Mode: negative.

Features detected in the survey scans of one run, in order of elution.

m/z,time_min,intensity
102.056,1.82,1.2e1
403.084,1.82,5.7e0
312.107,1.84,4.9e1
429.031,1.84,2.9e1
120.998,1.84,2.2e1
103.923,1.84,1.0e1
144.068,1.84,8.1e0
682.140,1.84,7.1e0
152.901,1.85,1.0e1
911.266,1.87,7.1e0
310.127,1.87,6.1e0
146.936,1.87,6.1e0
130.048,1.87,5.1e0
816.159,1.88,5.1e0
763.984,1.88,4.4e0
667.056,1.89,3.0e1
119.049,1.89,1.5e1
128.036,1.89,9.1e0
452.064,1.89,6.1e0
1341.356,1.89,4.1e0
709.113,1.89,3.4e1
635.102,1.89,2.7e1
435.118,1.89,3.0e0
128.932,1.89,3.0e0
615.122,1.90,1.9e1
662.068,1.90,1.6e1
629.177,1.90,7.8e0
554.066,1.91,3.9e1
1339.381,1.91,2.3e1
540.060,1.92,1.4e1
422.021,1.93,2.8e1
620.020,1.93,1.8e1
327.118,1.93,1.0e1
103.922,1.93,1.0e1
115.921,1.93,4.1e0
376.033,1.94,3.8e1
514.148,1.94,3.1e1
404.064,1.94,7.1e0
150.917,1.94,4.1e0
146.940,1.94,8.9e0
603.043,1.94,4.1e0
911.248,1.95,3.3e1
615.182,1.95,5.1e0
130.087,1.97,4.1e1
183.017,1.97,1.7e1
186.026,1.97,1.1e1
342.123,1.97,5.4e0
664.082,1.98,3.7e1
156.895,1.98,6.9e0
272.094,2.00,1.1e1
650.131,2.00,5.1e0
254.082,2.00,4.1e0
571.070,2.00,3.0e0
341.107,2.00,2.5e1
162.988,2.01,6.1e0
128.033,2.01,5.1e0
155.026,2.01,5.1e0
343.108,2.02,2.0e1
102.949,2.02,1.5e1
448.003,2.02,8.1e0
101.024,2.02,6.1e0
1160.811,2.03,1.8e1
133.051,2.04,4.3e1
565.029,2.04,1.7e1
443.035,2.04,5.1e0
114.056,2.05,5.4e1
306.070,2.05,1.7e1
145.938,2.05,1.0e1
779.249,2.05,2.2e1
426.092,2.05,8.5e0
1323.418,2.05,7.1e0
161.046,2.06,3.1e1
1191.351,2.06,1.7e1
1079.315,2.06,1.5e1
540.048,2.06,8.1e0
104.930,2.06,6.1e0
113.026,2.08,9.1e0
1467.397,2.08,8.9e0
1467.976,2.08,7.1e0
218.860,2.08,5.1e0
116.930,2.09,1.8e1
134.985,2.09,9.6e0
646.185,2.10,4.5e1
1620.000,2.10,1.8e1
166.048,2.10,7.1e0
479.036,2.11,9.1e0
1161.320,2.11,4.1e0
183.016,2.11,1.9e1
373.100,2.11,1.1e1
1773.002,2.11,7.1e0
665.053,2.11,6.1e0
1323.394,2.12,2.8e1
1233.384,2.12,1.1e1
134.988,2.13,8.1e0
1385.404,2.14,1.4e1
409.122,2.16,2.4e1
1314.915,2.16,5.1e0
341.090,2.18,5.7e1
665.049,2.18,1.3e1
439.056,2.18,7.2e0
160.887,2.18,5.1e0
612.127,2.19,1.5e1
342.101,2.19,1.4e1
122.024,2.20,2.5e1
218.864,2.20,5.1e0
396.031,2.21,3.2e1
161.045,2.21,3.0e1
118.993,2.21,5.1e0
101.025,2.22,1.5e1
611.133,2.22,5.1e1
453.958,2.22,1.4e1
636.081,2.22,6.1e0
305.075,2.22,4.1e0
135.047,2.23,1.8e1
598.124,2.23,1.7e1
422.017,2.23,1.2e1
611.142,2.24,4.7e1
151.039,2.25,1.0e1
413.012,2.25,4.1e0
565.041,2.26,1.9e1
333.081,2.26,1.2e1
462.969,2.27,5.1e0
103.920,2.27,1.4e1
1320.363,2.27,1.3e1
414.992,2.27,1.2e1
162.984,2.27,1.0e1
152.901,2.28,1.1e1
953.241,2.28,8.1e0
376.037,2.30,2.0e1
137.012,2.31,4.6e1
643.114,2.31,3.0e1
452.965,2.31,3.0e0
446.016,2.32,4.3e1
560.060,2.32,1.6e1
591.010,2.33,2.6e1
101.026,2.33,9.1e0
183.015,2.33,1.4e1
1561.477,2.34,7.1e0
115.924,2.34,5.6e0
137.009,2.35,5.6e1
118.999,2.35,5.1e0
144.048,2.36,1.9e1
146.940,2.38,1.1e1
183.019,2.39,1.8e1
175.057,2.39,5.1e0
161.898,2.39,5.1e0
162.896,2.40,7.1e0
368.974,2.41,2.4e1
119.051,2.42,4.1e1
341.091,2.42,3.0e1
375.935,2.42,9.6e0
510.062,2.44,6.1e0
444.012,2.44,7.1e0
190.930,2.44,5.1e0
164.065,2.45,8.1e0
161.044,2.46,3.6e1
113.025,2.46,1.7e1
101.941,2.46,4.1e0
101.025,2.47,2.5e1
508.096,2.47,2.2e1
611.140,2.48,3.1e1
565.036,2.48,1.1e1
404.060,2.48,5.1e0
115.919,2.48,3.0e0
335.134,2.49,2.0e1
102.949,2.49,2.0e1
141.020,2.49,1.4e1
146.939,2.49,1.1e1
643.071,2.49,4.1e0
111.008,2.50,1.4e1
449.099,2.52,2.5e1
116.928,2.53,2.3e1
161.047,2.53,2.2e1
183.011,2.54,1.3e1
287.075,2.55,2.6e1
103.055,2.56,1.4e1
122.023,2.57,4.2e1
147.045,2.57,3.7e1
478.030,2.58,4.6e1
478.020,2.59,5.4e1
505.953,2.59,5.3e1
259.013,2.59,4.7e1
1276.013,2.59,3.3e1
358.025,2.59,3.2e1
426.016,2.59,2.0e1
502.950,2.59,1.9e1
749.046,2.60,3.3e1
152.898,2.60,2.4e1
500.965,2.60,2.2e1
495.014,2.60,1.9e1
507.037,2.60,1.9e1
116.928,2.60,2.1e1
511.027,2.60,2.0e1
305.967,2.61,1.0e1
625.093,2.62,1.0e1
103.922,2.62,9.1e0
494.073,2.62,9.1e0
178.985,2.64,4.1e0
167.037,2.66,2.4e1
156.067,2.66,2.2e1
114.056,2.66,2.2e1
102.951,2.66,1.8e1
461.992,2.66,7.8e0
152.013,2.66,4.3e1
368.989,2.66,3.1e1
403.045,2.66,2.8e1
108.022,2.66,1.0e1
589.039,2.67,3.8e1
153.018,2.67,3.5e1
109.030,2.67,1.5e1
165.021,2.67,1.1e1
113.025,2.69,6.1e0
461.127,2.71,4.2e1
833.288,2.71,3.0e1
422.019,2.71,5.2e1
271.017,2.71,4.7e1
102.949,2.73,2.2e1
727.175,2.74,4.6e1
206.983,2.74,9.1e0
380.155,2.75,3.8e1
477.028,2.77,2.1e1
376.030,2.77,1.3e1
178.977,2.77,7.1e0
419.017,2.77,3.4e1
295.999,2.77,3.0e1
236.970,2.77,2.5e1
514.207,2.77,2.2e1
160.043,2.77,1.9e1
115.919,2.77,4.1e0
103.921,2.78,1.4e1
611.133,2.79,2.0e1
161.043,2.79,6.1e0
162.979,2.81,9.1e0
229.033,2.81,7.1e0
161.082,2.82,5.5e1
451.047,2.84,2.4e1
160.892,2.85,6.1e0
137.007,2.86,4.2e1
116.927,2.87,2.2e1
531.011,2.87,1.3e1
360.096,2.87,1.2e1
152.896,2.87,1.1e1
152.902,2.88,1.2e1
577.988,2.88,1.3e1
446.075,2.89,5.2e1
565.046,2.89,8.1e0
102.952,2.90,1.8e1
183.013,2.90,1.3e1
385.109,2.93,3.6e1
103.923,2.95,1.1e1
146.939,2.95,1.0e1
1013.230,2.96,2.2e1
162.980,2.96,1.3e1
145.933,2.96,6.1e0
406.024,2.98,1.4e1
403.048,2.99,5.6e1
112.985,2.99,7.1e0
535.135,2.99,5.1e0
303.017,3.00,2.5e1
203.973,3.00,1.6e1
158.974,3.01,3.4e1
183.017,3.01,1.9e1
600.109,3.02,6.1e0
517.153,3.04,3.3e1
134.986,3.04,1.3e1
165.901,3.07,4.1e0
162.895,3.09,9.1e0
190.925,3.09,6.1e0
159.889,3.09,4.1e0
102.949,3.09,2.3e1
162.986,3.09,1.5e1
134.984,3.09,1.0e1
445.130,3.15,5.1e0
162.986,3.15,1.5e1
183.014,3.16,1.8e1
117.930,3.17,7.1e0
134.991,3.18,1.1e1
162.891,3.18,7.1e0
206.976,3.19,1.1e1
345.084,3.20,1.3e1
159.898,3.20,8.1e0
116.929,3.20,2.1e1
1473.463,3.20,1.2e1
117.056,3.21,5.2e1
109.029,3.21,9.1e0
223.064,3.21,5.3e0
664.105,3.22,5.1e0
1297.434,3.22,5.1e0
113.026,3.22,3.7e0
135.045,3.24,5.4e1
119.050,3.24,1.0e1
482.981,3.24,4.1e0
229.018,3.25,6.1e0
145.931,3.25,6.1e0
146.939,3.26,1.2e1
209.042,3.27,2.2e1
514.155,3.27,2.0e1
376.049,3.27,4.1e0
593.075,3.30,6.6e0
784.134,3.31,5.6e1
178.980,3.31,1.2e1
144.891,3.32,3.0e0
581.196,3.34,1.7e1
642.980,3.39,5.6e1
494.598,3.39,5.1e1
998.064,3.39,3.5e1
988.225,3.39,1.9e1
963.134,3.40,5.0e1
1935.201,3.40,3.4e1
152.898,3.40,3.1e1
979.095,3.40,2.5e1
502.968,3.40,2.0e1
461.031,3.41,5.2e1
205.046,3.41,4.8e1
316.994,3.41,3.3e1
913.110,3.41,3.0e1
797.139,3.41,2.8e1
1027.972,3.41,2.7e1
582.959,3.41,1.3e1
868.055,3.42,5.3e1
911.105,3.42,4.6e1
1048.991,3.42,3.8e1
1381.137,3.42,2.4e1
720.999,3.42,5.3e1
448.265,3.42,4.8e1
450.446,3.42,4.2e1
1045.985,3.42,3.5e1
541.975,3.43,3.8e1
489.017,3.43,3.6e1
311.923,3.43,2.4e1
543.972,3.43,2.0e1
530.028,3.44,3.4e1
517.022,3.44,3.0e1
568.979,3.44,2.7e1
642.969,3.44,1.3e1
417.108,3.46,3.5e1
379.151,3.48,1.1e1
134.985,3.49,9.1e0
784.137,3.50,4.8e1
565.072,3.50,6.1e0
162.982,3.51,1.2e1
990.356,3.51,9.3e0
1019.353,3.52,2.7e1
975.360,3.52,2.5e1
102.949,3.52,2.2e1
206.976,3.53,8.1e0
1005.322,3.53,5.1e0
402.091,3.53,6.1e0
429.132,3.54,2.9e1
1216.394,3.54,1.0e1
115.924,3.54,7.1e0
385.111,3.55,4.4e1
137.008,3.55,3.9e1
495.039,3.55,1.6e1
293.125,3.56,3.1e1
112.989,3.56,8.1e0
1217.396,3.56,7.1e0
178.985,3.58,9.6e0
443.129,3.59,1.1e1
223.059,3.59,8.3e0
449.192,3.60,1.7e1
1376.446,3.60,8.1e0
357.128,3.60,6.1e0
100.930,3.60,5.1e0
118.995,3.60,4.9e0
174.876,3.61,1.2e1
111.010,3.61,1.0e1
415.078,3.61,8.1e0
281.069,3.61,5.0e0
444.035,3.62,1.8e1
145.934,3.62,6.1e0
785.098,3.63,1.1e1
101.941,3.63,4.1e0
784.132,3.64,3.8e1
315.030,3.64,3.1e1
593.141,3.64,8.1e0
146.937,3.65,1.1e1
217.859,3.65,6.1e0
343.052,3.66,2.3e1
103.921,3.66,1.1e1
636.183,3.66,3.0e0
845.293,3.67,8.1e0
1538.506,3.67,6.1e0
176.843,3.67,5.1e0
452.048,3.68,8.2e0
495.030,3.68,5.1e0
684.246,3.69,2.7e1
449.057,3.70,3.3e1
137.010,3.70,5.4e1
385.109,3.70,4.3e1
118.993,3.70,7.1e0
510.092,3.71,3.1e1
178.973,3.71,9.1e0
114.937,3.72,4.6e0
857.134,3.75,4.8e1
763.156,3.75,3.3e1
803.197,3.75,2.6e1
115.920,3.75,8.6e0
399.102,3.75,7.3e0
793.121,3.75,4.4e1
